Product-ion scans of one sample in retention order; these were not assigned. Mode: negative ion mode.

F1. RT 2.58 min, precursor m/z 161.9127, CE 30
over 40%: 115.9196 | 10 to 40%: 61.9870,161.9128

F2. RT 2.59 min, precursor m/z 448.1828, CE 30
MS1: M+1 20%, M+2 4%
over 40%: 61.9870

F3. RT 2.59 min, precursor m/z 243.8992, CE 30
over 40%: 61.9870,197.9059,243.8993

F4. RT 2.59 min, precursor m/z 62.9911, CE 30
over 40%: 62.9841 | 10 to 40%: 62.9908

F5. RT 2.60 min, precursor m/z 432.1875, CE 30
over 40%: 61.9870

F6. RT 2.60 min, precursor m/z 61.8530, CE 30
over 40%: 61.9870

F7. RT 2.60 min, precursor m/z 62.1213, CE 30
over 40%: 61.9870

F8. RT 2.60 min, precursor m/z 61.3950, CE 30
over 40%: 61.3939,61.8537 | 10 to 40%: 61.3978,61.4204,61.5784,61.5904

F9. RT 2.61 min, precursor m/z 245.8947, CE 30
over 40%: 61.9870 | 10 to 40%: 199.9012,245.8949

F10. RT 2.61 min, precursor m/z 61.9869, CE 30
over 40%: 61.9870

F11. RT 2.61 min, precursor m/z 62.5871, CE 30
over 40%: 61.9869 | up to 10%: 62.9839,62.9910

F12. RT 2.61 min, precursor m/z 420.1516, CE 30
over 40%: 61.9870

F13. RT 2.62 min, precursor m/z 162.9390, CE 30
over 40%: 61.9870 | 10 to 40%: 116.9197

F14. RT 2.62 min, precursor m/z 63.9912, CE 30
over 40%: 63.9912

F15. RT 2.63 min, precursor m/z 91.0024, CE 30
over 40%: 53.1839,72.6203

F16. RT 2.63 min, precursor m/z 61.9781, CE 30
over 40%: 61.9870

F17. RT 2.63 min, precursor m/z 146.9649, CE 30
over 40%: 61.9870

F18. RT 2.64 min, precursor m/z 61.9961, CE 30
over 40%: 61.9870

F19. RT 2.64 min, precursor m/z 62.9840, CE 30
over 40%: 62.9841 | 10 to 40%: 62.9910

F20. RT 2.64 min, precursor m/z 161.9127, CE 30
over 40%: 115.9195 | 10 to 40%: 61.9870,161.9127

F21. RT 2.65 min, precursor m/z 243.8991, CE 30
over 40%: 61.9870,197.9059,243.8993 | up to 10%: 151.9128

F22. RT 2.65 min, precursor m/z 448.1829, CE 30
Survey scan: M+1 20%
over 40%: 61.9870

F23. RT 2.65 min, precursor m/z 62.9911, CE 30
over 40%: 62.9841 | 10 to 40%: 62.9910

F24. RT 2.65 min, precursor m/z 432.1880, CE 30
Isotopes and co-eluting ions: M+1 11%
over 40%: 61.9870 | up to 10%: 213.5620

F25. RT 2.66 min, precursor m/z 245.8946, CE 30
over 40%: 61.9870,199.9012,245.8947 | up to 10%: 153.9083

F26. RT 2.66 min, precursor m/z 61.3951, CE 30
over 40%: 61.3938,61.8529 | 10 to 40%: 61.3977 | up to 10%: 61.7235

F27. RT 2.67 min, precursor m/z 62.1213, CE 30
over 40%: 61.9870

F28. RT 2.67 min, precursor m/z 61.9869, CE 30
over 40%: 61.9870

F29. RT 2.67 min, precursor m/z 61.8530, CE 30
over 40%: 61.9870

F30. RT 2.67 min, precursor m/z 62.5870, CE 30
over 40%: 61.9869 | up to 10%: 62.9839,62.9910

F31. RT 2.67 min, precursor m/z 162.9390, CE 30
over 40%: 61.9870 | 10 to 40%: 116.9197

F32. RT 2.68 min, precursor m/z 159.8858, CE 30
over 40%: 61.9870,159.8859 | 10 to 40%: 113.9251

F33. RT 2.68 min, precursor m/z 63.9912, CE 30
over 40%: 63.9913

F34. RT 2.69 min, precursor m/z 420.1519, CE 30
over 40%: 61.9870

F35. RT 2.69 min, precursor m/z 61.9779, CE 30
over 40%: 61.9870

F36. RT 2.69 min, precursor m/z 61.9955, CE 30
over 40%: 61.9870

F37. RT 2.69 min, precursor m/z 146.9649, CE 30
over 40%: 61.9870

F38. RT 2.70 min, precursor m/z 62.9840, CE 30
over 40%: 62.9841 | 10 to 40%: 62.9910

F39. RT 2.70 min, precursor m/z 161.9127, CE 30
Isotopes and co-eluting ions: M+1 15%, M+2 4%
over 40%: 115.9195 | 10 to 40%: 61.9870,161.9127

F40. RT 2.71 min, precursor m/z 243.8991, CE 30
over 40%: 61.9870,197.9060 | 10 to 40%: 243.8993 | up to 10%: 151.9129

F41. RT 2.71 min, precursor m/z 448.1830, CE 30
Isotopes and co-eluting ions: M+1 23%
over 40%: 61.9870

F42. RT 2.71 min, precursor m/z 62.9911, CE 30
over 40%: 62.9841 | 10 to 40%: 62.9909

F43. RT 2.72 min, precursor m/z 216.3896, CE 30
over 40%: 137.0234 | 10 to 40%: 51.8677,51.8863,59.7544,78.8500,83.3649,188.8942,190.8483

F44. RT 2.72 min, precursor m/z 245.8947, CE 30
over 40%: 61.9870,245.8949 | 10 to 40%: 199.9013

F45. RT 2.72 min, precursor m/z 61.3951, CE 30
over 40%: 61.3924,61.3965 | 10 to 40%: 61.4203,61.5778,61.7234

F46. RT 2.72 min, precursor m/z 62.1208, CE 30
over 40%: 61.9870

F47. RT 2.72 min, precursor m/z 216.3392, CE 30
over 40%: 95.1080,111.0079,137.0233,188.8929 | 10 to 40%: 157.0774

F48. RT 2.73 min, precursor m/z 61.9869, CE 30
over 40%: 61.9870

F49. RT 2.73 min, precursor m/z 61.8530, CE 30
over 40%: 61.9870

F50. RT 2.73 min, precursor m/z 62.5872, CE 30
over 40%: 61.9869 | up to 10%: 62.9839,62.9910

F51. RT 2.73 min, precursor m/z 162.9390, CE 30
over 40%: 61.9870 | 10 to 40%: 116.9197

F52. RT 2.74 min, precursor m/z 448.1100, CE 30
over 40%: 61.9870

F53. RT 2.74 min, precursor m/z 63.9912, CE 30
over 40%: 63.9912

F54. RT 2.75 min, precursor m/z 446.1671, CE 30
over 40%: 61.9870

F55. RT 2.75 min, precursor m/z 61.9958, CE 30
over 40%: 61.9870

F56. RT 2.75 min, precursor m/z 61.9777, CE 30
over 40%: 61.9870

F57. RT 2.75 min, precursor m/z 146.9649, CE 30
over 40%: 61.9870

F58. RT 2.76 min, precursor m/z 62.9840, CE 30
over 40%: 62.9841 | 10 to 40%: 62.9910

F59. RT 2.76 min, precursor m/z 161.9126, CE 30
over 40%: 115.9196 | 10 to 40%: 161.9128 | up to 10%: 61.9870

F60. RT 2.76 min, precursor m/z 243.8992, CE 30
over 40%: 61.9870,197.9059,243.8993 | up to 10%: 151.9126

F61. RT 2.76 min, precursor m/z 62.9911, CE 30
over 40%: 62.9841 | 10 to 40%: 62.9909

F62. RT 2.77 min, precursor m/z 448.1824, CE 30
over 40%: 61.9870

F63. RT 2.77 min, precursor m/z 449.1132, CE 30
over 40%: 61.9870

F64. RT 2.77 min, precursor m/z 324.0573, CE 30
over 40%: 61.9870 | up to 10%: 175.0243

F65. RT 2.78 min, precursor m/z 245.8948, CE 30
over 40%: 61.9870,199.9013,245.8949

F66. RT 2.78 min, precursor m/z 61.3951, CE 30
over 40%: 61.3952,61.8543 | 10 to 40%: 61.4206,61.5795

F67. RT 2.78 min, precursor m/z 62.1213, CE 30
over 40%: 61.9870

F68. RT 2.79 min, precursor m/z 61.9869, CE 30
over 40%: 61.9870

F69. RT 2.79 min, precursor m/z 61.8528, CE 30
over 40%: 61.9870

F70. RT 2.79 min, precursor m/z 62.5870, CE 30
over 40%: 61.9869 | up to 10%: 62.9839,62.9910

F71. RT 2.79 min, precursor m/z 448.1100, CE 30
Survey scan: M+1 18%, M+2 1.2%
over 40%: 61.9870

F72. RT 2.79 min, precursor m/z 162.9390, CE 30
over 40%: 61.9870 | up to 10%: 116.9197

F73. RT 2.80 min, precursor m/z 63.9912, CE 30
over 40%: 63.9913

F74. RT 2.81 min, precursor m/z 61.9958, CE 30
over 40%: 61.9870

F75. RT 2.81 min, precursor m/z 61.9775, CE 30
over 40%: 61.9870

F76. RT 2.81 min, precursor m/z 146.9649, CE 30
over 40%: 61.9870

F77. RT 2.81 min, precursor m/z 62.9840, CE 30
over 40%: 62.9841 | 10 to 40%: 62.9910

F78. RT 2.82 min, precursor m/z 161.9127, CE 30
over 40%: 115.9195 | 10 to 40%: 61.9870,161.9127

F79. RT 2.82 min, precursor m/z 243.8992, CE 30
over 40%: 61.9870,197.9059,243.8993 | up to 10%: 151.9130

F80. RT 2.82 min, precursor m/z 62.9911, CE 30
over 40%: 62.9841 | 10 to 40%: 62.9909

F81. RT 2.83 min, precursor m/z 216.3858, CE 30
over 40%: 94.1117,124.8900,131.0350,135.9452,176.0093,188.8945

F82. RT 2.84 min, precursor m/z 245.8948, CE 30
over 40%: 61.9870 | 10 to 40%: 199.9013,245.8948 | up to 10%: 153.9079

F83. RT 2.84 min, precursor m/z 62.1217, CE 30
over 40%: 61.9870

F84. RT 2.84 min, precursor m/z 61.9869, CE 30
over 40%: 61.9870

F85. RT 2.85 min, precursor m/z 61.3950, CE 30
over 40%: 61.3941,61.8529 | 10 to 40%: 61.4204

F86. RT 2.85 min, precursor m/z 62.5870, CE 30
over 40%: 61.9869 | up to 10%: 62.9839,62.9910

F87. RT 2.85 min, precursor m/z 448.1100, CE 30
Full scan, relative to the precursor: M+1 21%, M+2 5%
over 40%: 61.9870

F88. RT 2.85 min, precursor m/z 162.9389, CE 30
over 40%: 61.9870 | up to 10%: 116.9197

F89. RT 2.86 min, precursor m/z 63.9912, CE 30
over 40%: 63.9912

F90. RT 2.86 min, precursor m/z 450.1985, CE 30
over 40%: 61.9870 | 10 to 40%: 63.9913

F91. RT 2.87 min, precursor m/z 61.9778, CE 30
over 40%: 61.9870

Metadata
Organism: Arabidopsis thaliana
Acquired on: Thermo Q Exactive HF hybrid Orbitrap
Sample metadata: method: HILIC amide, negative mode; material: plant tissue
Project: Arabidopsis Nit1 knockout metabolomics
